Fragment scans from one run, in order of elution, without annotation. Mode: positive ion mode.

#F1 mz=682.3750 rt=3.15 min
365.133 <100>; 337.102 <51>; 366.138 <45>; 338.107 <21>; 629.356 <21>; 630.355 <10>; 235.095 <9>; 147.045 <8>; 367.141 <8>; 339.110 <6>; 279.123 <6>; 191.069 <5>; 145.065 <5>; 181.047 <5>; 367.209 <4>; 365.187 <4>; 237.096 <4>

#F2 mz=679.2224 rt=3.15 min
365.134 <100>; 337.102 <43>; 366.135 <29>; 338.105 <15>; 367.144 <6>; 343.098 <5>; 147.045 <5>; 323.153 <5>

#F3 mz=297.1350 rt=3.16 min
133.062 <100>; 177.090 <64>; 191.104 <35>; 105.070 <25>; 107.048 <23>; 134.067 <19>; 295.112 <13>; 295.145 <13>; 135.078 <12>; 257.247 <12>; 105.033 <11>; 241.164 <11>; 258.246 <11>; 239.236 <10>; 261.108 <9>; 131.081 <9>; 176.062 <8>; 220.145 <8>; 103.051 <8>; 123.042 <8>; 223.075 <8>; 238.099 <8>; 212.078 <7>; 109.099 <7>; 125.095 <7>; 189.124 <7>; 236.154 <7>; 237.112 <7>

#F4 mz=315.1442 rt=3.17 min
107.047 <100>; 133.063 <75>; 149.058 <71>; 177.088 <25>; 105.031 <16>; 105.069 <13>; 108.050 <13>; 150.061 <11>; 134.065 <9>; 106.072 <5>; 178.094 <5>; 297.141 <4>

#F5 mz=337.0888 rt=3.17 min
335.179 <100>; 335.139 <19>; 258.076 <16>; 293.034 <16>; 212.983 <15>; 265.242 <15>; 314.051 <15>; 134.973 <14>; 313.083 <14>; 290.177 <14>; 309.173 <14>; 159.034 <13>; 127.039 <12>; 193.118 <12>; 208.082 <12>; 248.067 <12>; 263.035 <12>; 263.231 <12>; 335.335 <12>; 223.131 <8>

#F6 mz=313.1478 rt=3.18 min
149.058 <100>; 133.062 <19>; 107.048 <15>; 105.032 <12>; 177.089 <9>; 295.134 <7>; 150.061 <6>

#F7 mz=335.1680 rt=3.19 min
150.059 <100>; 149.061 <78>; 137.064 <33>; 184.092 <31>; 106.034 <30>; 185.102 <30>; 304.066 <30>; 193.090 <27>; 197.115 <27>; 165.070 <26>; 314.104 <26>; 333.160 <26>; 145.066 <24>; 145.092 <24>; 245.082 <24>; 287.083 <24>; 113.059 <23>; 293.080 <23>; 105.032 <22>; 117.030 <22>; 128.959 <22>; 171.153 <22>; 211.147 <22>; 267.048 <22>; 295.013 <22>; 303.297 <22>

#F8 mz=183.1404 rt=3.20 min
156.137 <100>; 157.140 <8>; 181.048 <7>

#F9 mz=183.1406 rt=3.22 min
156.136 <100>; 181.049 <28>; 157.140 <17>

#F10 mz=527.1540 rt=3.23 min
181.048 <100>; 185.079 <17>; 343.099 <16>; 199.058 <9>; 182.050 <8>; 153.052 <8>; 325.089 <7>; 140.046 <4>

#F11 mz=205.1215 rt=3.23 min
178.118 <100>; 179.120 <21>; 185.135 <17>; 105.029 <14>; 165.128 <12>; 167.047 <11>; 145.015 <11>; 196.122 <7>

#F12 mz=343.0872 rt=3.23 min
163.073 <100>; 105.032 <45>; 181.047 <24>; 164.076 <16>; 106.035 <12>; 325.091 <10>; 283.022 <9>; 199.060 <8>; 238.056 <8>; 182.051 <7>; 140.044 <5>; 149.059 <5>; 181.994 <5>; 230.065 <5>; 236.063 <4>; 269.008 <4>; 269.181 <4>; 170.021 <4>; 326.090 <4>

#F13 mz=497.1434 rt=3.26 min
151.037 <100>; 313.089 <34>; 169.047 <27>; 185.079 <27>; 295.078 <12>; 314.091 <7>; 152.041 <7>; 186.082 <7>; 125.059 <6>; 153.054 <5>; 337.103 <5>; 170.052 <4>; 275.090 <4>; 297.144 <4>

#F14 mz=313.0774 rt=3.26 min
149.057 <100>; 105.032 <43>; 151.038 <28>; 279.136 <15>; 169.047 <14>; 150.062 <13>; 311.148 <12>; 295.080 <12>; 242.097 <9>; 311.183 <9>; 189.129 <8>; 281.165 <8>; 119.082 <8>; 151.112 <8>; 177.085 <8>; 193.018 <8>; 235.163 <8>; 241.059 <8>; 153.063 <7>; 181.059 <7>; 158.110 <7>; 306.115 <7>; 107.044 <7>; 142.992 <7>; 156.136 <7>; 182.047 <7>; 223.072 <7>; 261.133 <7>

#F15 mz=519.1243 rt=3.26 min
498.497 <100>; 508.005 <82>; 147.075 <62>; 337.102 <62>; 309.141 <58>; 128.114 <56>; 151.036 <56>; 357.085 <56>; 284.965 <53>; 297.084 <53>; 301.195 <53>; 368.147 <53>; 403.176 <53>; 467.126 <53>; 97.064 <51>; 338.109 <51>; 135.037 <47>; 445.095 <47>; 451.489 <47>; 499.220 <47>; 517.156 <47>; 180.984 <44>; 320.108 <44>; 360.670 <44>; 373.107 <44>; 483.134 <44>; 181.013 <42>; 217.146 <42>

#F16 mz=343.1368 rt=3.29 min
163.074 <100>; 105.031 <46>; 164.076 <15>; 301.102 <6>; 341.185 <6>; 325.097 <5>; 185.108 <5>

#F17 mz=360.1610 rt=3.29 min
163.074 <100>; 105.032 <29>; 164.078 <11>; 106.033 <5>

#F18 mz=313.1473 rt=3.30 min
149.058 <100>; 177.091 <17>; 105.032 <14>

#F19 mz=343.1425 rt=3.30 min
163.073 <100>; 105.032 <44>; 164.076 <12>; 169.078 <7>; 106.035 <7>; 183.095 <6>; 343.138 <5>

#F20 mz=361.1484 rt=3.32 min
163.074 <100>; 105.031 <30>; 164.078 <20>; 129.050 <5>; 155.112 <4>; 183.103 <4>; 225.084 <4>

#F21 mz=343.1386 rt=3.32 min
163.074 <100>; 105.032 <51>; 164.077 <12>; 106.035 <7>; 166.077 <5>; 235.166 <5>; 183.098 <5>; 291.106 <5>; 279.098 <5>; 259.068 <4>

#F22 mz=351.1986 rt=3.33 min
333.203 <100>; 349.168 <84>; 349.192 <67>; 236.097 <53>; 190.121 <50>; 240.088 <50>; 197.095 <47>; 248.114 <47>; 105.028 <45>; 137.062 <45>; 235.157 <45>; 318.176 <45>; 177.087 <43>; 195.107 <43>; 249.098 <43>; 342.189 <43>; 169.097 <41>; 199.095 <41>; 251.211 <41>; 271.092 <41>; 334.295 <41>; 167.063 <40>; 225.144 <40>; 237.032 <40>; 246.151 <40>; 272.065 <40>; 305.183 <40>; 334.041 <40>

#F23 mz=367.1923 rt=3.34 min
365.135 <100>; 251.122 <7>; 365.195 <5>; 309.165 <4>

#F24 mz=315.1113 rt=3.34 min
149.058 <100>; 313.158 <46>; 105.032 <37>; 177.089 <17>; 150.060 <13>; 177.031 <5>; 136.992 <5>; 295.235 <5>; 140.140 <4>; 210.178 <4>; 215.100 <4>; 106.033 <4>; 227.114 <4>; 195.079 <4>

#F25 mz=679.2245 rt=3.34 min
365.134 <100>; 337.102 <45>; 366.136 <20>; 338.109 <15>; 368.216 <8>; 367.135 <5>; 367.203 <4>

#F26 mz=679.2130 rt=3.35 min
365.133 <100>; 337.102 <62>; 366.137 <32>; 338.104 <10>; 339.108 <8>; 105.070 <7>; 163.071 <7>; 368.208 <6>; 335.185 <6>; 677.336 <5>; 425.214 <5>; 587.676 <5>; 236.109 <4>; 367.139 <4>; 499.074 <4>; 143.069 <4>; 189.021 <4>; 333.151 <4>; 515.201 <4>; 165.118 <4>; 447.144 <4>; 137.060 <4>; 255.032 <4>

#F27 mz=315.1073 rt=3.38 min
313.159 <100>; 149.058 <48>; 177.088 <15>; 279.135 <12>; 105.032 <12>; 211.075 <6>; 150.062 <5>; 297.147 <4>

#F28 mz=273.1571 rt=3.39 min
129.053 <100>; 201.110 <94>; 111.042 <85>; 101.058 <26>; 149.057 <25>; 183.100 <21>; 184.102 <11>; 130.056 <10>; 137.095 <8>; 202.115 <7>; 105.032 <7>; 150.062 <6>; 147.064 <5>; 185.105 <5>; 109.098 <4>; 155.108 <4>; 165.090 <4>

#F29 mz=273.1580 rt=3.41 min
201.110 <100>; 111.042 <94>; 129.053 <72>; 183.100 <30>; 101.058 <23>; 202.114 <9>; 147.063 <8>; 165.087 <7>; 149.057 <6>; 137.098 <5>; 184.104 <5>; 109.101 <4>; 130.056 <4>

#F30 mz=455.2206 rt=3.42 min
310.151 <100>; 275.078 <15>; 257.066 <13>; 311.154 <10>; 229.088 <6>; 174.068 <6>; 183.075 <5>

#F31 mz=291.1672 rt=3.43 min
201.110 <100>; 273.166 <25>; 129.052 <24>; 111.042 <20>; 202.113 <8>; 183.099 <7>; 101.058 <5>

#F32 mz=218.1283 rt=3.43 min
201.109 <100>; 129.053 <31>; 202.115 <16>; 111.042 <14>; 183.101 <9>; 101.057 <6>

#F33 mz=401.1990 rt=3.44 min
201.109 <100>; 129.052 <13>; 202.116 <13>; 111.043 <8>

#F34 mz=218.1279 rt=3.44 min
201.110 <100>; 129.053 <29>; 111.042 <15>; 202.114 <13>; 183.098 <8>; 101.058 <6>

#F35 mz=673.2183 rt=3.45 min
151.037 <100>; 181.047 <82>; 313.089 <60>; 343.099 <26>; 314.096 <14>; 182.050 <9>; 152.039 <8>; 323.120 <8>; 327.156 <8>; 344.152 <7>; 137.058 <7>; 580.521 <7>; 331.155 <7>; 448.124 <7>; 163.071 <6>; 328.166 <6>; 263.819 <6>; 343.149 <6>; 344.106 <5>; 619.204 <5>; 345.101 <5>; 576.337 <5>; 164.072 <5>; 283.139 <5>; 416.189 <5>; 429.999 <5>; 569.494 <5>; 123.077 <5>

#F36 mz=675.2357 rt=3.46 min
151.038 <100>; 313.088 <78>; 365.135 <74>; 337.102 <28>; 314.094 <27>; 152.039 <22>; 169.049 <17>; 181.046 <15>; 327.154 <14>; 137.059 <13>; 163.075 <9>; 125.057 <9>; 328.159 <9>; 366.140 <9>; 343.152 <8>; 105.028 <7>; 351.209 <6>; 375.141 <6>; 151.073 <5>; 436.175 <5>; 343.093 <5>; 490.446 <5>; 182.045 <5>; 295.081 <5>; 331.156 <5>; 345.167 <5>; 143.088 <5>; 411.179 <5>

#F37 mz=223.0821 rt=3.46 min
172.117 <100>; 198.147 <86>; 187.136 <74>; 105.032 <71>; 133.100 <71>; 149.130 <71>; 124.045 <69>; 183.995 <69>; 203.028 <69>; 129.050 <66>; 137.094 <66>; 144.081 <66>; 145.016 <66>; 179.063 <66>; 187.071 <66>; 193.093 <66>; 121.100 <63>; 179.010 <63>; 201.095 <63>; 221.114 <63>; 147.116 <60>; 163.020 <60>; 185.110 <60>; 140.116 <57>; 207.136 <57>; 221.075 <57>; 125.019 <54>; 145.068 <54>

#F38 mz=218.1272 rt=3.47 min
201.110 <100>; 129.053 <29>; 202.114 <15>; 101.060 <13>; 183.097 <13>; 111.042 <11>; 216.099 <10>; 105.030 <9>; 201.078 <8>; 117.001 <8>; 131.036 <7>; 103.051 <6>; 169.065 <6>; 137.087 <6>; 191.046 <6>; 125.054 <6>; 143.083 <6>; 148.070 <5>; 116.051 <5>; 147.088 <5>; 176.973 <5>; 112.044 <5>; 130.061 <4>

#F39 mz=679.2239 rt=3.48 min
365.133 <100>; 337.102 <39>; 366.138 <17>; 338.105 <8>; 181.050 <5>; 233.075 <4>

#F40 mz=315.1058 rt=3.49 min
149.057 <100>; 313.160 <55>; 105.032 <29>; 177.088 <24>; 178.089 <12>; 150.060 <11>; 197.019 <5>; 171.114 <5>; 151.027 <5>; 103.071 <4>; 107.043 <4>; 227.132 <4>; 256.262 <4>; 281.137 <4>

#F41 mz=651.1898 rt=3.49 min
337.103 <100>; 338.104 <24>; 339.105 <14>; 335.184 <11>; 307.152 <8>; 628.056 <7>; 234.913 <7>; 109.067 <6>; 131.084 <6>; 640.690 <6>; 146.186 <6>; 272.984 <6>; 470.160 <6>; 523.305 <6>; 117.070 <5>; 323.195 <5>; 289.162 <5>; 310.201 <5>; 351.213 <5>; 412.091 <5>; 518.097 <5>; 229.059 <5>; 238.132 <5>; 382.132 <5>; 384.117 <5>; 419.245 <5>; 429.253 <5>; 460.157 <5>

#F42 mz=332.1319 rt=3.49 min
149.058 <100>; 105.031 <42>; 150.061 <20>; 106.035 <9>; 110.036 <6>; 235.105 <5>; 241.164 <5>; 151.070 <5>; 295.061 <5>; 315.208 <5>; 119.082 <5>; 123.046 <5>; 235.083 <5>; 285.267 <5>; 141.099 <4>; 183.135 <4>; 165.087 <4>; 195.101 <4>; 233.146 <4>

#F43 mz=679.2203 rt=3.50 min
365.134 <100>; 337.102 <67>; 366.134 <25>; 335.184 <9>; 338.104 <8>; 266.143 <6>; 181.047 <5>; 150.063 <5>; 363.173 <5>; 367.146 <5>; 163.070 <4>

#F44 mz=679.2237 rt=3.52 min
365.134 <100>; 337.102 <47>; 366.135 <23>; 338.108 <12>; 367.142 <6>; 445.762 <5>; 335.174 <4>

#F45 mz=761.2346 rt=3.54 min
181.047 <100>; 343.100 <25>; 401.157 <25>; 167.069 <15>; 205.083 <13>; 283.166 <13>; 199.056 <12>; 107.050 <11>; 402.158 <11>; 213.160 <11>; 614.259 <11>; 217.086 <10>; 265.100 <10>; 221.116 <10>; 330.101 <9>; 491.165 <9>; 123.039 <9>; 153.051 <9>; 247.094 <9>; 266.112 <9>; 325.090 <9>; 182.049 <8>; 349.177 <8>; 443.163 <8>; 344.098 <7>; 383.153 <7>; 235.032 <7>; 375.221 <7>

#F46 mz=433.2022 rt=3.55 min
307.167 <100>; 131.047 <38>; 107.047 <36>; 349.178 <28>; 308.170 <26>; 361.178 <26>; 187.111 <17>; 133.063 <14>; 189.125 <12>; 379.187 <10>; 362.182 <9>; 213.122 <8>; 350.178 <8>; 188.110 <7>; 173.093 <7>; 223.093 <7>; 321.180 <6>; 149.055 <6>; 157.062 <6>; 144.052 <5>; 333.178 <5>; 185.095 <5>; 213.103 <5>; 201.123 <5>; 233.075 <5>; 380.189 <5>; 147.079 <5>; 173.059 <5>

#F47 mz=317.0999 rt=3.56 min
149.057 <100>; 105.032 <18>; 177.088 <17>; 150.061 <13>; 107.045 <8>; 300.157 <6>; 315.225 <5>; 167.029 <4>; 253.115 <4>; 260.099 <4>

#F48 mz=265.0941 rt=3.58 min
205.085 <100>; 173.057 <65>; 217.084 <39>; 190.060 <37>; 115.052 <33>; 235.092 <26>; 147.040 <24>; 223.092 <22>; 145.062 <21>; 103.054 <17>; 130.041 <16>; 203.068 <15>; 102.046 <14>; 147.077 <13>; 116.059 <12>; 191.063 <11>; 263.119 <10>; 206.087 <10>; 218.085 <10>; 236.093 <9>; 247.096 <9>; 113.066 <8>; 157.069 <8>; 131.046 <8>; 200.019 <8>; 249.141 <8>; 113.091 <8>; 231.139 <8>

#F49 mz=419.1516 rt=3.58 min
205.083 <100>; 217.083 <32>; 235.093 <27>; 190.060 <25>; 265.106 <21>; 330.107 <20>; 145.063 <18>; 383.146 <16>; 401.159 <15>; 115.054 <15>; 167.068 <14>; 156.057 <12>; 351.120 <11>; 173.055 <11>; 117.067 <10>; 206.086 <10>; 219.093 <9>; 331.117 <9>; 208.054 <8>; 128.060 <8>; 402.161 <8>; 168.070 <8>; 223.091 <8>; 247.094 <8>; 339.119 <8>; 107.048 <7>; 218.087 <7>; 343.116 <7>

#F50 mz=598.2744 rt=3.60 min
184.071 <100>; 125.000 <35>; 207.059 <17>; 430.502 <14>; 517.279 <14>; 399.074 <13>; 112.994 <13>; 201.047 <12>; 213.111 <12>; 358.141 <12>; 373.127 <12>; 418.078 <12>; 487.180 <12>; 248.970 <12>; 536.979 <12>; 595.334 <12>; 131.076 <11>; 155.005 <11>; 442.122 <11>; 510.222 <11>; 119.084 <10>; 141.059 <10>; 164.080 <10>; 219.143 <10>; 313.217 <10>; 401.216 <10>; 456.717 <10>; 581.053 <10>

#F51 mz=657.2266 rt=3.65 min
181.048 <100>; 343.098 <43>; 182.051 <20>; 339.159 <13>; 107.048 <9>; 344.102 <8>; 321.147 <8>; 199.056 <7>; 153.055 <7>; 405.169 <7>; 297.148 <6>; 313.158 <6>; 133.063 <5>; 149.057 <5>; 177.088 <5>; 235.097 <5>; 338.104 <5>; 325.089 <4>; 340.160 <4>; 363.158 <4>; 522.946 <4>

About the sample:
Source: Homo sapiens
Mass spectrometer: maXis
Preparation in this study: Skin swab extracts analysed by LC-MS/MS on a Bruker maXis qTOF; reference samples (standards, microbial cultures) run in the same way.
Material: skin swab
Data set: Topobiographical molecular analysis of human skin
